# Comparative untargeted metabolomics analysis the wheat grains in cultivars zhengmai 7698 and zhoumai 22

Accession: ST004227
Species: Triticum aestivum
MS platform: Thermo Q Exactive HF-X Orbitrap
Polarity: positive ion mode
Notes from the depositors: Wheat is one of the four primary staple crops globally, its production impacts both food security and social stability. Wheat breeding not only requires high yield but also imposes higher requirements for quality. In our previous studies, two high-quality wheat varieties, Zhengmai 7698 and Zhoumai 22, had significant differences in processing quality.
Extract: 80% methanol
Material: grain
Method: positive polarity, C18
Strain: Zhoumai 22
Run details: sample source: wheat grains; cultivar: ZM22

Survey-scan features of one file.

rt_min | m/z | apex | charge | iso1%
11.70 | 385.907 | 5.4e6 | - | -
11.71 | 344.876 | 2.0e7 | - | -
11.71 | 604.791 | 9.2e6 | - | -
11.71 | 125.986 | 7.8e6 | - | -
11.71 | 451.355 | 6.8e6 | 1 | 35
11.71 | 898.484 | 5.9e6 | - | -
11.71 | 554.514 | 5.6e6 | - | -
11.71 | 654.457 | 5.5e6 | - | -
11.71 | 538.886 | 4.9e6 | - | -
11.71 | 450.886 | 4.0e6 | - | -
11.72 | 116.989 | 2.0e7 | - | -
11.72 | 649.501 | 1.9e7 | 1 | 40
11.72 | 152.008 | 7.9e6 | - | -
11.72 | 353.236 | 7.6e6 | - | -
11.72 | 117.009 | 7.0e6 | - | -
11.72 | 474.698 | 4.6e6 | - | -
11.72 | 395.367 | 4.2e6 | - | -
11.72 | 369.268 | 4.0e6 | - | -
11.73 | 521.196 | 1.6e7 | 2 | 55
11.73 | 149.045 | 8.9e6 | - | -
11.73 | 780.484 | 8.2e6 | - | -
11.73 | 204.970 | 6.6e6 | - | -
11.73 | 107.000 | 5.2e6 | - | -
11.73 | 441.881 | 5.2e6 | - | -
11.73 | 420.239 | 5.0e6 | - | -
11.73 | 265.958 | 4.8e6 | - | -
11.74 | 149.019 | 2.5e7 | - | -
11.74 | 116.991 | 1.8e7 | - | -
11.74 | 168.031 | 1.2e7 | - | -
11.74 | 248.939 | 6.8e6 | - | -
11.74 | 218.949 | 6.4e6 | - | -
11.74 | 333.237 | 4.0e6 | - | -
11.74 | 409.931 | 4.0e6 | - | -
11.74 | 246.959 | 4.0e6 | - | -
11.75 | 250.937 | 2.3e7 | - | -
11.75 | 149.023 | 1.1e7 | - | -
11.75 | 148.978 | 8.4e6 | - | -
11.75 | 116.994 | 7.9e6 | - | -
11.75 | 116.963 | 6.7e6 | - | -
11.75 | 529.727 | 6.7e6 | - | -
11.75 | 203.059 | 4.1e6 | - | -
11.75 | 140.918 | 3.8e6 | - | -
11.75 | 163.064 | 3.8e6 | - | -
11.76 | 491.220 | 2.7e7 | 2 | 55
11.76 | 149.005 | 2.3e7 | - | -
11.76 | 116.981 | 1.7e7 | - | -
11.76 | 432.722 | 1.1e7 | 2 | 39
11.76 | 430.707 | 5.0e6 | 2 | 40
11.76 | 149.048 | 4.9e6 | - | -
11.76 | 472.212 | 4.4e6 | - | -
11.76 | 218.911 | 4.0e6 | - | -
11.76 | 382.928 | 3.9e6 | - | -
11.77 | 653.453 | 1.3e7 | - | -
11.77 | 897.480 | 9.9e6 | - | -
11.77 | 533.196 | 8.7e6 | 2 | 58
11.77 | 148.980 | 6.3e6 | - | -
11.77 | 575.172 | 4.8e6 | 2 | 64
11.77 | 378.895 | 4.7e6 | - | -
11.77 | 522.200 | 4.6e6 | - | -
11.77 | 844.535 | 4.0e6 | 1 | 53
11.78 | 456.217 | 4.4e6 | 2 | 59
11.78 | 221.606 | 4.0e6 | - | -
11.78 | 586.175 | 4.0e6 | - | -
11.79 | 464.748 | 1.6e7 | 2 | 53
11.79 | 433.344 | 8.4e6 | 1 | 32
11.79 | 411.362 | 4.5e6 | - | -
11.79 | 435.212 | 4.2e6 | - | -
11.80 | 490.806 | 5.6e6 | - | -
11.80 | 449.318 | 4.1e6 | - | -
11.81 | 148.997 | 9.9e6 | - | -
11.81 | 260.921 | 8.5e6 | - | -
11.81 | 392.874 | 7.4e6 | - | -
11.81 | 116.975 | 7.4e6 | - | -
11.81 | 264.916 | 4.3e6 | - | -
11.82 | 263.920 | 6.7e6 | - | -
11.83 | 116.964 | 4.3e6 | - | -
11.84 | 149.046 | 5.4e6 | - | -
11.85 | 366.873 | 3.9e6 | - | -
11.86 | 214.990 | 1.7e7 | - | -
11.86 | 268.941 | 1.7e7 | - | -
11.86 | 116.981 | 1.4e7 | - | -
11.86 | 284.914 | 1.2e7 | - | -
11.86 | 247.016 | 1.1e7 | - | -
11.86 | 344.948 | 1.0e7 | - | -
11.86 | 295.960 | 5.5e6 | - | -
11.86 | 233.001 | 4.3e6 | - | -
11.87 | 138.983 | 9.8e6 | - | -
11.87 | 236.915 | 8.4e6 | - | -
11.87 | 154.956 | 8.1e6 | - | -
11.87 | 166.002 | 7.3e6 | - | -
11.87 | 270.938 | 5.5e6 | - | -
11.87 | 171.010 | 4.9e6 | - | -
11.87 | 148.978 | 4.8e6 | - | -
11.87 | 140.980 | 4.3e6 | - | -
11.87 | 312.922 | 4.2e6 | - | -
11.87 | 286.911 | 4.0e6 | - | -
11.88 | 148.994 | 6.8e6 | - | -
11.88 | 149.023 | 6.2e6 | - | -
11.88 | 149.035 | 4.7e6 | - | -
11.88 | 149.031 | 4.7e6 | - | -
11.96 | 116.981 | 1.0e7 | - | -
